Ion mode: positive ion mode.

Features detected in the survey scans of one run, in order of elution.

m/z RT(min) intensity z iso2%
267.072 7.61 4.9e1 - -
167.147 7.61 4.5e1 - -
376.313 7.61 3.1e1 - -
388.178 7.61 2.2e1 - -
107.089 7.61 1.7e1 - -
325.099 7.61 1.5e1 - -
363.302 7.61 1.4e1 - -
726.400 7.61 1.3e1 - -
257.234 7.62 2.7e1 - -
613.308 7.62 1.8e1 - -
211.137 7.62 1.4e1 - -
301.260 7.63 3.1e1 - -
115.967 7.64 1.4e1 - -
269.184 7.64 2.9e1 - -
169.983 7.64 1.7e1 - -
111.985 7.65 2.1e1 - -
598.329 7.66 5.4e1 - -
269.179 7.67 3.0e1 - -
115.076 7.67 1.4e1 - -
452.231 7.69 5.0e1 - -
310.098 7.69 2.8e1 - -
237.150 7.70 4.2e1 - -
105.072 7.70 3.0e1 - -
277.101 7.70 2.0e1 - -
107.087 7.70 1.9e1 - -
747.311 7.70 1.4e1 - -
274.091 7.70 1.3e1 - -
137.135 7.70 5.6e1 - -
750.314 7.70 5.1e1 1 -
227.135 7.70 3.4e1 - -
215.169 7.70 2.5e1 - -
167.148 7.70 1.9e1 - -
538.164 7.70 1.7e1 - -
480.245 7.71 5.3e1 - -
135.121 7.71 4.5e1 - -
121.103 7.71 3.2e1 - -
488.253 7.71 1.9e1 - -
536.168 7.72 2.4e1 - -
467.278 7.73 1.4e1 - -
139.991 7.76 2.7e1 - -
